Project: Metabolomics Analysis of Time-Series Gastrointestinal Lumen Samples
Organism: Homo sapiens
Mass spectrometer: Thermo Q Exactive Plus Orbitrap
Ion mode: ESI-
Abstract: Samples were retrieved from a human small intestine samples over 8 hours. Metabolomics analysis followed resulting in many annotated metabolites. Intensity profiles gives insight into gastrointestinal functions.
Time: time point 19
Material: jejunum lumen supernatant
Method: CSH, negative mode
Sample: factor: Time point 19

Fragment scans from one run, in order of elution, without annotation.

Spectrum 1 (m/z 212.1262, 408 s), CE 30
strong (>30%): 141.000 146.096 148.112
medium (5-30%): 92.049 134.027 136.042 156.011 212.123

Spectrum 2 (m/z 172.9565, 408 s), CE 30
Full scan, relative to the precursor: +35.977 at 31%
strong (>30%): 154.946
medium (5-30%): 172.956
weak (<5%): 76.968

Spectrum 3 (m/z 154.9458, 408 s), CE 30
strong (>30%): 154.946
medium (5-30%): 72.991
weak (<5%): 111.008 130.873

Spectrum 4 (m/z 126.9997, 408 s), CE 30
strong (>30%): 84.314

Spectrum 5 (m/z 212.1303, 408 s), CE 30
strong (>30%): 141.000 146.096 148.112
medium (5-30%): 92.049 136.042 156.011
weak (<5%): 134.027

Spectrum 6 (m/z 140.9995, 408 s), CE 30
strong (>30%): 92.317 107.727

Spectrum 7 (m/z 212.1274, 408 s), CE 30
strong (>30%): 92.049 141.000 146.096 148.112
medium (5-30%): 134.026 136.042 156.011

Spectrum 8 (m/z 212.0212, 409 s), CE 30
strong (>30%): 92.049 141.000 146.096 148.112
medium (5-30%): 134.027 136.042 156.011 212.025

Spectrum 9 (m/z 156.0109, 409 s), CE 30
strong (>30%): 92.049 156.011
weak (<5%): 78.972 79.980

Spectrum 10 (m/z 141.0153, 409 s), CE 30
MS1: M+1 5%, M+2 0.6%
strong (>30%): 86.007 115.483 119.632 124.274

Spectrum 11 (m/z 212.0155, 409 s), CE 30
strong (>30%): 92.049 141.000 146.096 148.112
medium (5-30%): 134.027 136.042 156.011
weak (<5%): 197.056

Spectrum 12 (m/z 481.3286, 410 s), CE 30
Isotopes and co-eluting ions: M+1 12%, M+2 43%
strong (>30%): 90.324 91.503 93.362 139.333 201.164 227.500 232.064

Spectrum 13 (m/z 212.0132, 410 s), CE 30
strong (>30%): 92.049 141.000 146.096 148.112
medium (5-30%): 134.027 136.042 156.011

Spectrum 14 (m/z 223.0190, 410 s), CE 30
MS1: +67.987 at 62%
strong (>30%): 141.015
weak (<5%): 203.749 212.511 214.871

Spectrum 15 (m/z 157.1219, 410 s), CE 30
strong (>30%): 113.925 157.122
medium (5-30%): 75.007 93.052 98.938
weak (<5%): 77.003 96.975 113.095 114.933 115.940

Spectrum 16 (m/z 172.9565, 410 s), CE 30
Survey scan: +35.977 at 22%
strong (>30%): 154.946
medium (5-30%): 172.956
weak (<5%): 76.968

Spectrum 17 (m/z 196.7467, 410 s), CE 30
strong (>30%): 108.690 127.266 140.559 154.946 155.159 176.928

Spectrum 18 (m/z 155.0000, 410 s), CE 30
strong (>30%): 72.991
medium (5-30%): 93.970 134.973 150.052

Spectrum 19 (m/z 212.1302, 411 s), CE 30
strong (>30%): 92.049 141.000 146.096 148.112
medium (5-30%): 136.042 156.011

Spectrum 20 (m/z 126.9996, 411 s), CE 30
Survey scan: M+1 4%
strong (>30%): 82.305 82.513 93.130 113.487 125.042

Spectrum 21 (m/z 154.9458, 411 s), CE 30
strong (>30%): 154.946
medium (5-30%): 72.991
weak (<5%): 74.972 79.741 127.718

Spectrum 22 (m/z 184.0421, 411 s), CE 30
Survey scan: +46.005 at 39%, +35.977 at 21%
strong (>30%): 184.042
medium (5-30%): 76.969 166.032
weak (<5%): 94.979 104.900 182.024

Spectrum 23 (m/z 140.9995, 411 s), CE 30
strong (>30%): 90.654 96.517 97.830

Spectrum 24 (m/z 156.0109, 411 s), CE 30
strong (>30%): 92.049 156.011
weak (<5%): 78.972 79.979

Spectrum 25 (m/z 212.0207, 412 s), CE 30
strong (>30%): 92.049 141.000 146.096 148.112
medium (5-30%): 134.026 136.042 156.011 212.025

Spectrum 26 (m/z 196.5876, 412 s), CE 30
strong (>30%): 154.946 181.000
medium (5-30%): 78.417 101.221 113.935

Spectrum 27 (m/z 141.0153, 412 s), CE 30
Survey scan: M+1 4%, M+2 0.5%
strong (>30%): 75.471 84.927 102.238

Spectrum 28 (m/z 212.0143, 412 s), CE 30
strong (>30%): 141.000 146.096 148.112
medium (5-30%): 92.049 134.027 136.042 156.011 212.018

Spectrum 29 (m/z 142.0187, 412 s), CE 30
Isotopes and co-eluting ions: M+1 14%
strong (>30%): 74.776 120.704

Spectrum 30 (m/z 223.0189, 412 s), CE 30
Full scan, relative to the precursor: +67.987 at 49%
strong (>30%): 141.015
medium (5-30%): 99.005 141.052 197.040
weak (<5%): 106.861 116.971 153.928 186.125 203.034

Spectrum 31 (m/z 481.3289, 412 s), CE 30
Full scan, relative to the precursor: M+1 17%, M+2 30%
strong (>30%): 110.849 127.000 363.205 391.232

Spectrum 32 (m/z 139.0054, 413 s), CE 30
strong (>30%): 96.959
medium (5-30%): 139.006
weak (<5%): 79.707 108.080

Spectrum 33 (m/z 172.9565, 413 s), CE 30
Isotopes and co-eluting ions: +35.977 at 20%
strong (>30%): 154.946
medium (5-30%): 172.956
weak (<5%): 76.968 154.977

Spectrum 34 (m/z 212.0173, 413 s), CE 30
strong (>30%): 146.096 148.112
medium (5-30%): 92.049 136.042 141.000 156.011
weak (<5%): 134.027

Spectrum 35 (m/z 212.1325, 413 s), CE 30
strong (>30%): 92.049 141.000 146.096 148.112
medium (5-30%): 134.027 136.042 156.011

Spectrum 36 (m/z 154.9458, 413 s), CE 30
strong (>30%): 154.946
medium (5-30%): 72.991
weak (<5%): 134.048

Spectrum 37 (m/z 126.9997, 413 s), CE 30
strong (>30%): 81.981 85.391 94.047

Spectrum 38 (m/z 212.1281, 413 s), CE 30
strong (>30%): 141.000 146.096 148.112
medium (5-30%): 92.049 134.027 136.042 156.011

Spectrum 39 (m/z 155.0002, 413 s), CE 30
strong (>30%): 72.991
medium (5-30%): 71.031

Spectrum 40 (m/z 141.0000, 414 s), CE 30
strong (>30%): 139.915

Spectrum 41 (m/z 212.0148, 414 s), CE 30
strong (>30%): 92.049 141.000 146.096 148.112
medium (5-30%): 134.027 136.042 156.011

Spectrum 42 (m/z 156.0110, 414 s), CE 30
strong (>30%): 92.049 156.011
weak (<5%): 78.972 79.979 144.950

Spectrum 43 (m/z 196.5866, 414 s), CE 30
strong (>30%): 154.946 176.929 181.001

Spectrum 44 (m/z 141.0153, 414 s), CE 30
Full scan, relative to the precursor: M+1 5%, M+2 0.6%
strong (>30%): 78.403 93.115 119.968

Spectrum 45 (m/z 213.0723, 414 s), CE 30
strong (>30%): 147.100 149.115
medium (5-30%): 92.049 93.052 136.042 137.046 141.000 142.003 156.011 157.014

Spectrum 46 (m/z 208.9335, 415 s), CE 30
strong (>30%): 127.000
medium (5-30%): 76.052 76.969 172.957 200.824

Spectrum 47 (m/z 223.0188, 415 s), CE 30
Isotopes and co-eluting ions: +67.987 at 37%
strong (>30%): 141.015
weak (<5%): 77.067 123.997 203.758

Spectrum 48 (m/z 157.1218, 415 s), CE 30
strong (>30%): 113.925 157.122
medium (5-30%): 75.007 98.937
weak (<5%): 93.052 96.976

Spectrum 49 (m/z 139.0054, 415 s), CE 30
strong (>30%): 96.958 139.005
medium (5-30%): 120.939 134.115

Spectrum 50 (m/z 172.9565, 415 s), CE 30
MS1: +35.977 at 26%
strong (>30%): 154.946
medium (5-30%): 172.956
weak (<5%): 76.968

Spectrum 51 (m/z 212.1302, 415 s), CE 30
strong (>30%): 141.000 146.096 148.112
medium (5-30%): 92.049 134.027 136.042 156.011

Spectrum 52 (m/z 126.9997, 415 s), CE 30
strong (>30%): 98.173 109.742 115.339

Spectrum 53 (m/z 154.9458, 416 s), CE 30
strong (>30%): 154.946
weak (<5%): 72.991 82.991 92.049

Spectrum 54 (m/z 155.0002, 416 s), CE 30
strong (>30%): 72.992
medium (5-30%): 76.568 94.248 98.426

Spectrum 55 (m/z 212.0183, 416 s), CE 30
strong (>30%): 92.049 141.000 146.096 148.112
medium (5-30%): 136.042 156.011

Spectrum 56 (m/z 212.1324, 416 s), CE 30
strong (>30%): 92.049 141.000 146.096 148.112
medium (5-30%): 134.027 136.042 156.011 212.136

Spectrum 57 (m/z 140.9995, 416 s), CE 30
strong (>30%): 88.758 88.765 105.650

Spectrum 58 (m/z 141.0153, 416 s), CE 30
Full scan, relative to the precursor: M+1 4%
strong (>30%): 72.792 109.135 125.527

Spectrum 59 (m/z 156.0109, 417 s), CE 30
strong (>30%): 92.049 156.011
weak (<5%): 78.972 79.980

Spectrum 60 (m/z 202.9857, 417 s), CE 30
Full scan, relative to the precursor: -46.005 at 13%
strong (>30%): 160.976 174.991 202.987
medium (5-30%): 132.980 195.988

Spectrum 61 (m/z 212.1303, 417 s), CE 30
strong (>30%): 141.000 146.096 148.112
medium (5-30%): 92.049 136.042 156.011

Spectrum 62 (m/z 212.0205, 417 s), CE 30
strong (>30%): 92.049 141.000 146.096 148.112
medium (5-30%): 134.026 136.042 156.011

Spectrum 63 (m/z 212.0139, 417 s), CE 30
strong (>30%): 92.049 141.000 146.096 148.112
medium (5-30%): 134.027 136.042 156.011 196.766

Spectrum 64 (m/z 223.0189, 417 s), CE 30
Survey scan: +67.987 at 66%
strong (>30%): 141.015
weak (<5%): 96.079 151.141 166.131

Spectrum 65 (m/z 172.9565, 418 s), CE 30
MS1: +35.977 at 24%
strong (>30%): 154.946
medium (5-30%): 172.956
weak (<5%): 76.968 154.916

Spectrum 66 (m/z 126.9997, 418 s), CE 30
strong (>30%): 102.117

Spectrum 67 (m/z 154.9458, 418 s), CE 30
strong (>30%): 154.946
medium (5-30%): 72.991
weak (<5%): 127.270 133.658

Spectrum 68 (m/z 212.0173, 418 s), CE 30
strong (>30%): 141.000 146.096 148.112
medium (5-30%): 92.049 134.026 136.042 156.011

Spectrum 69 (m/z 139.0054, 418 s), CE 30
strong (>30%): 96.959 139.005
medium (5-30%): 90.417

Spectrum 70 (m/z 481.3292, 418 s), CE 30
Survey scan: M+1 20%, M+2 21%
strong (>30%): 110.017 162.105 244.104 391.233 452.144

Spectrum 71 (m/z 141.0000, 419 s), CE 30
strong (>30%): 80.134 134.174 137.667

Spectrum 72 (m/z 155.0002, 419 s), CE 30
strong (>30%): 72.991
medium (5-30%): 72.986 73.084

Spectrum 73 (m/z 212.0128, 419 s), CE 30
strong (>30%): 92.049 141.000 146.096 148.112
medium (5-30%): 134.027 136.042 156.011

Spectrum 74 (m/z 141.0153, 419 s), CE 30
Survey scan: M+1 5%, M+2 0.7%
strong (>30%): 77.063 79.824 103.646 103.775 122.609 131.650 141.019

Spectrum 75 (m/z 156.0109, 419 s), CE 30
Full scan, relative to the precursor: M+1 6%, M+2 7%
strong (>30%): 92.049 156.011
weak (<5%): 78.972 79.979

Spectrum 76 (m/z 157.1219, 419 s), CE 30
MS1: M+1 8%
strong (>30%): 113.925 157.122
medium (5-30%): 75.007 93.052 98.938
weak (<5%): 92.024 96.975 113.096 142.859

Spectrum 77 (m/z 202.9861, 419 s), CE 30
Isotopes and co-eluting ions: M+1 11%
strong (>30%): 160.975 174.991 202.986
medium (5-30%): 132.981

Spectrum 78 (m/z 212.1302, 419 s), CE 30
strong (>30%): 92.049 141.000 146.096 148.112
medium (5-30%): 134.027 136.042 156.011

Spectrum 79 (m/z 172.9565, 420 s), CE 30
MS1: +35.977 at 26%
strong (>30%): 154.946
medium (5-30%): 172.956
weak (<5%): 76.968 154.976

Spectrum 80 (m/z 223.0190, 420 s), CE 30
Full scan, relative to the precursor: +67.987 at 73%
strong (>30%): 141.015
weak (<5%): 82.114 125.835 203.009

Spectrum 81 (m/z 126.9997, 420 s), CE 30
strong (>30%): 76.015 99.768 110.319 113.827

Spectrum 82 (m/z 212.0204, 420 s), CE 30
strong (>30%): 92.049 141.000 146.096 148.112
medium (5-30%): 134.027 136.042 156.011

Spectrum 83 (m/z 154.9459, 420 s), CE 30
strong (>30%): 154.946
weak (<5%): 72.991 85.930 94.956 128.998

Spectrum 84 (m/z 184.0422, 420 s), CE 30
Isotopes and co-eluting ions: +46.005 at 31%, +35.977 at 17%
strong (>30%): 184.042
medium (5-30%): 166.031
weak (<5%): 76.969 91.858 94.979 182.027

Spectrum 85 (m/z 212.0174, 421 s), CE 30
strong (>30%): 92.049 141.000 146.096 148.112
medium (5-30%): 136.042 156.011
weak (<5%): 134.026

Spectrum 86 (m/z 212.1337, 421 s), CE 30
strong (>30%): 92.049 146.096 148.112
medium (5-30%): 134.027 136.042 141.000 156.011 212.136

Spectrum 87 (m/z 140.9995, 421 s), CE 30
strong (>30%): 71.344 76.906 90.049

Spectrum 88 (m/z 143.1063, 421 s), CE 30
strong (>30%): 75.893 119.060 135.879 143.106

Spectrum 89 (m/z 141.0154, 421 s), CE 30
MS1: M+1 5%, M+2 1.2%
strong (>30%): 70.303 113.904

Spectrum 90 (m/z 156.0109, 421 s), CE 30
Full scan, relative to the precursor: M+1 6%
strong (>30%): 92.049 156.011
weak (<5%): 78.972 79.980 135.105

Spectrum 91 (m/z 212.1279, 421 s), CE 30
strong (>30%): 92.049 141.000 146.096 148.112
medium (5-30%): 134.027 136.042 156.011

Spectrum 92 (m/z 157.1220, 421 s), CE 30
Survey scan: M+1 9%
strong (>30%): 113.925 157.122
medium (5-30%): 75.007 93.052 98.938
weak (<5%): 80.062 113.096 127.121

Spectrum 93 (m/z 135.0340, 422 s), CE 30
strong (>30%): 85.872 86.633

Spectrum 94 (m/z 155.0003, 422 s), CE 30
strong (>30%): 72.991
medium (5-30%): 86.772 97.274

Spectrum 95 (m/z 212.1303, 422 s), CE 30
strong (>30%): 92.049 141.000 146.096 148.112
medium (5-30%): 134.026 136.042 156.011

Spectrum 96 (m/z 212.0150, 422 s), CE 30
strong (>30%): 92.049 141.000 146.096 148.112
medium (5-30%): 136.042 156.011 212.014

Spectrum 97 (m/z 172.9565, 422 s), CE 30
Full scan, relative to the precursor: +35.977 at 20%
strong (>30%): 154.946
medium (5-30%): 172.956
weak (<5%): 76.969 154.977

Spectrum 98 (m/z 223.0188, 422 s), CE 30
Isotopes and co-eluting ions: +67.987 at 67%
strong (>30%): 141.015
medium (5-30%): 99.005
weak (<5%): 77.957 89.023 141.052 203.012

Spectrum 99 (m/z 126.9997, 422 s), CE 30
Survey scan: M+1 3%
strong (>30%): 75.688 106.334

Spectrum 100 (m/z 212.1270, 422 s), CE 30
strong (>30%): 92.049 141.000 146.096 148.112
medium (5-30%): 134.026 136.042 156.011

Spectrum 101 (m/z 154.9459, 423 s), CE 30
strong (>30%): 154.946
medium (5-30%): 72.991

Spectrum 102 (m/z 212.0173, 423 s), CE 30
strong (>30%): 141.000 146.096 148.112
medium (5-30%): 92.049 136.042 156.011

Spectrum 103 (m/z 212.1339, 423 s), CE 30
strong (>30%): 92.049 141.000 146.096 148.112
medium (5-30%): 134.026 136.042 156.011

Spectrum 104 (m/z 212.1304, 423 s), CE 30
strong (>30%): 92.049 141.000 146.096 148.112
medium (5-30%): 136.042 156.011

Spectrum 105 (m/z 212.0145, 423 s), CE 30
strong (>30%): 92.049 141.000 146.096 148.112
medium (5-30%): 134.026 136.042 156.011

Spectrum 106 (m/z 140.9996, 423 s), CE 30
strong (>30%): 76.701 115.067 121.722 121.747 135.457

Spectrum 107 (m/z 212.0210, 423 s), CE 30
strong (>30%): 141.000 146.096 148.112
medium (5-30%): 92.049 136.042 156.011 212.025

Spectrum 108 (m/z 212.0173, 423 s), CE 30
strong (>30%): 92.049 141.000 146.096 148.112
medium (5-30%): 136.042 156.011
weak (<5%): 134.026

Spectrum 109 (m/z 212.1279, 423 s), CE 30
strong (>30%): 92.049 141.000 146.096 148.112
medium (5-30%): 136.042 156.011
weak (<5%): 134.026

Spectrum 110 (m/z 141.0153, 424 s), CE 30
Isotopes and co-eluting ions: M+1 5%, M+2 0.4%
strong (>30%): 116.413 137.625

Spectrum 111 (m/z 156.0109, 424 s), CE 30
strong (>30%): 92.049 156.011
weak (<5%): 78.972 79.980 107.067

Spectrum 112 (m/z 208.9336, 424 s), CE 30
strong (>30%): 127.000
medium (5-30%): 130.906 141.016 154.947 172.956 201.160

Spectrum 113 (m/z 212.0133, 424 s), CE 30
strong (>30%): 92.049 141.000 146.096 148.112
medium (5-30%): 136.042 156.011
weak (<5%): 134.026

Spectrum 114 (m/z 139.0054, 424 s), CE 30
strong (>30%): 96.959 139.006
medium (5-30%): 82.792 83.383 92.056 111.722 122.196

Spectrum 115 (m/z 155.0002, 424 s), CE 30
strong (>30%): 72.991
medium (5-30%): 73.028 80.002 99.057

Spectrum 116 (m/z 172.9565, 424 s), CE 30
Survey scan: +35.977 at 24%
strong (>30%): 154.946
medium (5-30%): 172.956
weak (<5%): 76.968 154.916 154.984

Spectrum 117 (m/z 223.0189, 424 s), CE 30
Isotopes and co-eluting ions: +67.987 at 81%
strong (>30%): 141.015
weak (<5%): 84.064 99.005 115.083 203.001 210.963

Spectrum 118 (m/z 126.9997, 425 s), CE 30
strong (>30%): 85.225 97.810
